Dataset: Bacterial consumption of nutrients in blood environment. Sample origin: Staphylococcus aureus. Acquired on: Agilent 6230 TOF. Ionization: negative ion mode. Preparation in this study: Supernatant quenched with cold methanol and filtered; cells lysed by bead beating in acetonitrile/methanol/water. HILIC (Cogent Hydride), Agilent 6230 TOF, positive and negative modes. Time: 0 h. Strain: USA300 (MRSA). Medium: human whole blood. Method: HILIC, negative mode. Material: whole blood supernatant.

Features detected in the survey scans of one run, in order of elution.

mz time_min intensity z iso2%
328.027 11.66 8.0e3 - -
296.978 11.66 7.1e3 - -
418.142 11.67 1.3e4 - -
486.131 11.67 1.0e4 - -
570.091 11.67 6.4e3 - -
328.173 11.69 2.1e4 - -
240.084 11.69 1.0e4 - -
339.220 11.71 1.5e4 - -
597.005 11.71 8.4e3 - -
544.989 11.71 6.5e3 - -
224.997 11.72 1.5e4 - -
529.017 11.72 1.3e4 - -
301.067 11.72 1.1e4 - -
657.119 11.72 7.6e3 - -
288.099 11.72 7.4e3 - -
725.110 11.72 6.9e3 - -
171.064 11.72 6.7e3 - -
641.149 11.72 6.2e3 - -
461.027 11.74 1.8e4 - -
513.043 11.74 1.1e4 - -
248.040 11.74 8.3e3 - -
642.291 11.76 2.8e4 1 -
285.152 11.76 2.0e4 - -
477.001 11.76 7.2e3 - -
518.988 11.76 6.3e3 - -
315.026 11.77 8.0e3 - -
435.142 11.77 7.8e3 - -
189.040 11.77 7.6e3 - -
629.113 11.77 6.2e3 - -
131.081 11.79 1.9e4 - -
921.674 11.79 1.2e4 1 -
160.955 11.79 1.2e4 - -
229.058 11.79 1.0e4 - -
277.186 11.79 9.6e3 - -
224.948 11.79 9.0e3 - -
246.051 11.79 7.6e3 - -
561.129 11.79 6.8e3 - -
325.054 11.81 2.4e4 - -
445.055 11.81 2.0e4 - -
375.140 11.81 1.4e4 - -
187.085 11.81 1.3e4 - -
409.177 11.81 1.2e4 - -
477.167 11.81 1.1e4 - -
495.143 11.81 9.1e3 - -
288.096 11.81 7.8e3 - -
511.119 11.81 7.3e3 - -
240.090 11.81 6.9e3 - -
409.015 11.81 6.7e3 - -
461.205 11.81 6.3e3 - -
377.066 11.82 3.5e4 - -
347.214 11.82 2.8e4 - -
437.184 11.82 2.7e4 - -
393.041 11.82 2.0e4 1 -
567.331 11.82 2.0e4 - -
421.145 11.82 1.9e4 1 -
299.049 11.82 1.9e4 - -
257.063 11.82 1.9e4 - -
319.208 11.82 1.9e4 - -
557.303 11.82 1.8e4 1 41
505.172 11.82 1.8e4 1 -
393.219 11.82 1.7e4 - -
521.327 11.82 1.6e4 1 -
367.040 11.82 1.5e4 - -
383.191 11.82 1.4e4 - -
401.093 11.82 1.3e4 - -
427.156 11.82 1.2e4 - -
453.161 11.82 1.1e4 - -
310.083 11.82 1.1e4 - -
521.145 11.82 1.1e4 - -
405.171 11.82 9.9e3 - -
545.154 11.82 9.2e3 - -
589.134 11.82 8.9e3 - -
563.127 11.82 6.5e3 - -
369.196 11.84 3.8e4 - -
231.070 11.84 3.5e4 - -
209.079 11.84 3.5e4 - -
258.080 11.84 2.2e4 - -
219.108 11.84 1.8e4 - -
86.991 11.84 1.7e4 - -
443.133 11.84 1.2e4 - -
295.042 11.84 1.1e4 - -
573.160 11.84 1.0e4 - -
450.999 11.84 7.2e3 - -
579.106 11.84 7.1e3 - -
259.073 11.84 6.5e3 - -
543.304 11.84 6.3e3 - -
236.095 11.86 1.1e4 - -
435.025 11.86 9.6e3 - -
383.014 11.86 7.8e3 - -
298.052 11.86 7.0e3 - -
65.999 11.86 6.6e3 - -
156.962 11.87 1.1e4 - -
235.036 11.87 6.6e3 - -
186.973 11.89 2.6e4 - -
301.071 11.89 1.2e4 - -
168.075 11.89 8.4e3 - -
219.963 11.89 7.3e3 - -
605.431 11.89 7.1e3 1 -
203.056 11.91 3.9e4 - -
318.116 11.91 2.2e4 - -
